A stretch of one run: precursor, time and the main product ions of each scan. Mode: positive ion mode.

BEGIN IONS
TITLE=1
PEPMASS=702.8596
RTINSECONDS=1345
700.6765 1
679.4973 1
633.4460 1
498.9029 2
496.8916 2
428.9040 1
373.2629 1
362.9299 2
294.9390 6
292.9275 6
282.9023 1
280.2089 1
270.9764 1
227.9545 5
226.9518 100
224.9422 4
177.1127 1
162.9409 1
162.0492 1
158.9646 11
156.9550 4
149.0255 1
128.0477 1
118.9714 1
91.0003 1
90.9767 41
89.0596 2
59.0610 1
END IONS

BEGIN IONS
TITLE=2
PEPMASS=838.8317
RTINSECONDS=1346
703.5104 3
669.4659 3
636.8663 3
496.8918 6
457.9385 3
431.9343 4
431.9174 5
430.9173 18
429.9027 3
362.9262 28
301.2110 3
295.2090 3
294.9419 11
292.9298 9
228.9577 3
226.9528 80
224.9443 3
184.9872 4
172.9300 4
162.0507 4
161.0166 4
158.9644 24
156.9554 11
142.9389 3
120.0040 3
101.0704 6
91.9822 4
90.9767 100
END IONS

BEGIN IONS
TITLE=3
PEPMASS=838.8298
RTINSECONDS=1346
836.1174 4
804.8965 4
566.8908 7
498.8993 5
430.9162 17
428.9028 7
388.9445 4
371.1604 6
362.9276 36
360.9217 7
294.9375 12
293.9341 4
292.9313 9
275.1484 4
242.9209 4
234.0941 4
232.0958 4
226.9514 100
224.9412 5
185.1197 5
175.1318 5
158.9633 32
156.9551 28
148.0746 4
113.1306 4
91.9832 4
90.9766 94
57.0702 5
END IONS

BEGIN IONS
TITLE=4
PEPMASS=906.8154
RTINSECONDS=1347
566.8893 6
498.8980 4
496.8943 6
431.9200 4
430.9148 19
429.3165 4
422.8802 4
384.1677 5
368.2324 4
362.9275 14
312.9876 4
298.8800 4
294.9618 4
294.9362 11
292.9324 5
252.9100 5
226.9516 78
218.9233 5
212.0909 6
185.9880 4
161.0242 5
158.9652 27
156.9540 31
155.1073 4
147.1014 4
132.9922 5
90.9770 100
62.9808 6
END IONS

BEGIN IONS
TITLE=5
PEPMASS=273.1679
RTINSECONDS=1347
273.1673 100
257.1187 5
213.1029 8
173.0787 5
172.0753 9
159.0743 9
144.0465 7
136.0045 10
130.0656 16
127.0527 7
121.0881 5
120.0439 5
93.0564 7
80.9567 7
END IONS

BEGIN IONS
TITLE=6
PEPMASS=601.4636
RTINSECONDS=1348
601.4634 100
461.3865 3
459.1804 4
430.9170 4
330.3138 5
290.9223 4
280.2021 4
263.9542 4
262.1522 4
254.0993 3
240.9370 3
226.9524 10
224.9422 3
222.1321 4
218.0547 4
216.9206 3
212.1405 4
177.0661 4
176.0679 4
172.1143 4
163.0311 5
161.1213 5
158.9677 5
157.0856 4
154.0673 5
111.1140 5
90.9769 13
59.0598 3
END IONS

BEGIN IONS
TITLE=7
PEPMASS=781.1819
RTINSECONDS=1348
781.1804 100
779.1415 2
770.8572 3
455.3081 4
440.0995 2
371.0313 2
341.0379 2
312.0198 2
311.0465 2
302.1914 3
285.0420 3
280.9084 2
263.0454 2
244.9334 2
238.1085 2
226.9517 4
176.0347 3
174.1299 3
166.1168 2
158.9640 3
158.1004 3
150.9763 2
125.0485 3
107.9652 2
101.0719 4
96.0803 3
90.9770 12
73.0454 4
END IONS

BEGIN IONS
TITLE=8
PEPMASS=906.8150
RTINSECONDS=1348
727.8246 5
626.0675 5
568.2601 5
566.8848 5
498.9041 7
496.8921 5
489.3330 6
431.9164 8
430.9143 41
428.9108 8
422.8792 5
362.9265 41
294.9387 13
293.9319 7
292.9312 16
266.0208 6
226.9528 79
224.9390 18
200.1443 6
181.0898 5
158.9632 42
158.9496 9
156.9562 43
108.9879 5
93.0686 5
90.9765 100
73.0462 5
71.9839 6
END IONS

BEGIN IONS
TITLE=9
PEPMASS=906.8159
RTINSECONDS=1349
729.3488 15
703.8553 7
702.8610 5
634.8749 9
582.3524 5
572.8373 6
566.8922 8
498.9017 8
496.8886 5
430.9151 37
428.9034 10
362.9253 35
321.2085 7
302.0579 5
296.8998 5
294.9395 5
292.9327 9
270.9939 6
226.9520 100
224.9407 10
174.1290 7
164.9237 5
162.0497 7
158.9646 34
156.9552 35
142.9389 5
132.9867 6
90.9770 95
END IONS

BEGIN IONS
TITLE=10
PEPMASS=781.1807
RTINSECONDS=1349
781.1815 100
778.7169 5
778.5304 3
723.5322 2
490.9817 2
455.3335 4
442.9084 2
387.1883 2
375.1018 2
344.0198 2
321.2361 3
268.9984 2
232.0971 3
226.9538 5
226.0439 2
207.0325 2
200.9522 2
198.1266 4
192.9950 2
163.0173 2
147.0637 2
135.0037 4
132.9856 3
130.0678 2
106.9498 3
90.9767 4
71.0851 2
57.0695 2
END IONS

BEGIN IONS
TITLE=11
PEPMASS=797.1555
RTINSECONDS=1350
797.1543 44
782.7734 15
765.5226 14
496.8981 19
488.8774 23
456.9380 19
430.9292 14
410.8556 17
360.2105 12
320.9622 25
309.2837 16
286.1433 14
275.0474 13
242.9208 15
227.9508 13
226.9525 100
216.9247 18
214.0119 12
205.0992 16
187.1333 16
184.9854 21
162.9415 18
158.9767 14
158.9634 30
101.0716 29
90.9766 48
81.0187 13
45.0322 14
END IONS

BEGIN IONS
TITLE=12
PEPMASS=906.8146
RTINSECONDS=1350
702.8599 4
630.8523 4
500.9991 5
498.8991 10
496.8969 8
430.9138 22
428.9012 6
381.2275 4
365.7339 5
362.9272 25
360.9194 7
325.1648 5
312.1206 4
299.0640 4
294.9391 7
292.9329 7
250.0862 4
226.9524 48
224.9405 4
176.0669 4
171.0925 4
170.9651 4
162.0480 7
158.9639 23
156.9553 29
129.9874 5
90.9770 100
82.0657 5
END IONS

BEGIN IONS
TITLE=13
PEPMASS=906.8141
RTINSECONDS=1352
641.1434 5
566.8870 5
564.8903 3
499.9008 4
498.9028 4
443.3080 3
430.9142 28
429.2985 3
379.2079 3
362.9268 27
360.9164 7
333.9492 4
294.9399 6
242.9243 3
228.9553 3
227.9533 5
226.9515 67
224.9483 3
217.0795 4
203.1069 3
162.0520 5
159.9673 3
158.9641 26
156.9546 8
150.0875 4
90.9764 100
85.1002 4
81.0314 3
END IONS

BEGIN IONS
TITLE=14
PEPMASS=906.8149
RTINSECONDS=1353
838.8300 3
638.9872 3
566.8885 5
496.8882 5
488.8727 4
480.8430 3
454.9255 3
438.8213 3
432.9182 5
430.9116 21
428.9030 3
362.9279 27
361.1785 3
315.1819 3
294.9393 10
292.9305 10
285.0679 3
284.9059 3
249.1498 3
226.9522 59
174.9395 4
174.1280 6
158.9667 27
156.9552 16
142.9398 5
106.9511 7
90.9769 100
51.0417 4
END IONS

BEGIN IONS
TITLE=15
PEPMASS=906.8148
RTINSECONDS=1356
904.6702 4
702.8600 3
657.1230 4
635.8818 5
498.8965 12
430.9121 32
428.8985 4
387.1848 4
368.2284 3
363.9283 6
362.9265 33
360.9165 4
337.1538 4
294.9374 9
292.9304 10
289.1786 3
242.9312 3
239.1694 5
226.9513 74
224.9438 3
216.9220 6
176.0663 3
175.0381 4
158.9643 33
156.9544 26
148.9245 4
139.0440 6
90.9767 100
END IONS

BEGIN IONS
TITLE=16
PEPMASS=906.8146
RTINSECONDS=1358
882.9574 5
871.6608 4
852.7944 4
670.9857 4
524.9280 5
498.9045 8
496.8846 6
448.0095 4
430.9137 41
429.2914 4
428.9082 11
420.8831 4
418.8706 4
362.9257 29
294.9392 14
284.8990 4
245.1341 4
243.9433 4
227.9562 4
226.9521 97
176.0651 10
159.9655 6
158.9644 22
156.9548 32
106.9503 7
96.9193 4
94.0249 5
90.9766 100
END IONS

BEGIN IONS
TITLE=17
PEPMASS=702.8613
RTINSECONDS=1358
701.2799 1
701.1473 1
700.8437 2
631.4474 1
436.3952 1
430.9237 2
430.9068 3
362.9265 7
360.9153 1
352.3006 1
294.9383 5
292.9299 5
252.9720 1
228.9629 1
227.9581 3
226.9518 100
224.9454 1
221.1371 1
162.0521 1
160.1142 1
158.9642 15
156.9557 4
131.0479 1
98.1034 1
91.9806 3
90.9767 45
89.0610 3
67.0532 1
END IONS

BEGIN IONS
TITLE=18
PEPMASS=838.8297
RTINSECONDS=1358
837.0482 5
836.5513 3
831.1541 3
498.9078 4
496.8929 7
430.9153 25
363.9315 4
362.9261 34
302.1448 3
294.9389 10
292.9339 7
266.9672 3
226.9521 99
225.9421 3
224.9454 6
198.1270 3
188.1021 5
175.0012 4
174.1287 3
158.9642 20
157.9642 3
156.9544 14
135.0026 3
134.0934 3
132.0809 3
91.9820 4
90.9766 100
87.0426 4
END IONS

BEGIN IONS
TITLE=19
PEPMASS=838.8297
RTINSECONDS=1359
837.0606 3
686.7922 3
626.8442 3
566.9674 3
498.9032 7
496.8876 6
439.9716 3
433.0173 3
430.9155 24
429.0862 3
428.9055 5
367.7127 4
363.9337 7
362.9273 30
360.9187 5
294.9418 10
292.9323 5
227.9551 5
226.9518 100
224.9432 5
174.1274 3
160.9503 3
158.9634 30
156.9549 17
93.0324 3
91.9797 4
90.9768 92
61.0024 3
END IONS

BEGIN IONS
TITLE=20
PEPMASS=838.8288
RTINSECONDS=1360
700.8570 3
567.8865 3
566.8896 7
498.9119 5
496.8897 6
448.2420 3
439.9812 3
430.9133 27
364.9341 3
362.9286 42
360.9172 3
328.2184 3
304.8695 3
294.9395 15
292.9254 3
249.1077 3
227.9540 5
226.9518 86
224.9421 6
219.0583 3
174.1262 7
162.0493 7
159.9677 5
158.9643 26
156.9543 15
139.1108 3
90.9770 100
57.0682 3
END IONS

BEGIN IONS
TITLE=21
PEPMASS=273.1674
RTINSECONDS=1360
273.1704 100
269.1013 7
255.1106 10
228.1995 6
201.2056 6
188.1001 12
173.0815 6
172.0755 20
159.0684 22
158.0587 9
130.0660 13
117.0574 9
80.0519 10
58.0664 7
END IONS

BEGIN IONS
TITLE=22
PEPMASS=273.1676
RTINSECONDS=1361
273.1688 100
258.1259 20
172.0736 9
160.0710 12
159.0693 24
158.0605 10
146.0637 11
137.1302 11
120.0458 9
88.0238 11
END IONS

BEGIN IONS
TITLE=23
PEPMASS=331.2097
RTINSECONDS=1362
331.2107 100
301.1679 5
300.1563 9
299.1695 7
288.2679 13
265.1039 8
257.1089 16
224.1440 14
194.1127 17
185.1104 16
184.1141 15
179.0697 8
171.1112 11
159.1030 13
158.0987 8
156.0966 12
144.0780 14
133.0994 11
132.0811 6
120.1036 17
118.9726 7
86.0961 13
END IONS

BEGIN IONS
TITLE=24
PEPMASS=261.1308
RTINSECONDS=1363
261.1318 100
189.0727 5
188.0679 8
175.0629 23
173.0820 10
173.0201 16
146.0604 44
128.0529 11
115.0570 5
104.0486 10
END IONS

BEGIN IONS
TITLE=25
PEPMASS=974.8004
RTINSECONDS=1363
939.5933 5
838.8378 7
566.8856 10
498.9004 19
496.8924 14
456.9462 5
430.9146 36
363.9326 8
362.9277 20
361.9148 5
352.0444 5
332.8711 6
313.1710 5
294.9367 14
242.9267 5
227.9575 7
226.9522 65
214.9941 5
174.1316 5
170.9713 6
164.0313 5
162.9428 6
158.9639 70
156.9532 27
128.9520 5
90.9766 100
82.9431 5
57.0328 5
END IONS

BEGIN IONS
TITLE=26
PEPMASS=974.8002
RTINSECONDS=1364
729.8270 4
702.8575 6
634.8714 7
566.8817 4
498.9025 16
496.8927 5
430.9129 21
379.2206 4
362.9259 30
303.0035 5
292.9258 9
242.9309 4
226.9514 45
224.9398 10
210.9961 4
184.9852 6
177.0681 4
175.0383 6
174.9392 4
158.9649 27
156.9547 21
135.0825 4
132.0887 4
129.9880 4
123.1166 4
91.9801 6
90.9764 100
59.0489 5
END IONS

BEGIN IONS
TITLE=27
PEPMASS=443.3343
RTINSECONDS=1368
443.3337 100
441.4268 2
416.2950 4
398.2807 2
373.8714 2
331.2202 2
306.1372 3
303.1020 2
290.1549 3
289.1544 6
270.2240 4
252.1319 3
192.1736 4
190.0695 4
172.9273 3
172.1116 2
170.9670 4
143.0714 3
107.0855 4
END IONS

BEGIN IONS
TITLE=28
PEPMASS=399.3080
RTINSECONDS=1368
399.3086 100
339.2000 4
239.0550 5
210.1206 4
204.1722 3
194.1184 5
185.1198 4
182.0996 6
173.0588 2
158.9650 4
136.0731 3
135.0042 2
101.0685 7
95.0877 6
94.0254 7
81.0182 16
END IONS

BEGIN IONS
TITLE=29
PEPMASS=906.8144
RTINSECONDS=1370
750.7707 4
702.8696 3
632.6049 4
566.8929 5
562.8776 3
498.9029 12
496.8911 5
432.9118 5
430.9154 26
428.9048 6
370.9708 4
362.9490 4
362.9243 12
298.0244 6
294.9400 10
261.1121 4
237.1384 5
226.9512 100
224.9417 4
210.9056 4
164.9205 9
158.9644 36
156.9521 9
120.9852 4
119.0914 5
91.9810 4
90.9769 92
89.0595 4
END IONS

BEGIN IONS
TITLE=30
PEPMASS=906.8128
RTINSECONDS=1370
883.9084 4
583.8993 3
566.8840 7
535.4025 3
498.9028 8
488.8642 3
430.9130 22
362.9266 18
360.9195 7
298.0233 6
294.9385 6
292.9296 7
267.1180 3
267.0893 3
226.9505 54
224.9422 8
199.1309 3
176.0683 3
175.0328 3
159.9690 4
158.9638 32
156.9538 13
106.9508 3
95.0093 3
92.9782 3
91.9802 6
90.9766 100
81.0691 3
END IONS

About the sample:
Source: Pseudomonas aeruginosa
MS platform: timsTOF Pro
Study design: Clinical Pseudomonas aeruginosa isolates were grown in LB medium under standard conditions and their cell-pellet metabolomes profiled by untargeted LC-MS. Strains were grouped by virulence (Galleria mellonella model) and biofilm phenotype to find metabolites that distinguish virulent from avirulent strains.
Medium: LB medium
Time: grown to OD600 about 2
Extract: methanol
Method: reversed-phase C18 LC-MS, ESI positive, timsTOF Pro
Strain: isolate Psae1439
Material: bacterial cell pellet
Study: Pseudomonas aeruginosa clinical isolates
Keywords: Pseudomonas aeruginosa
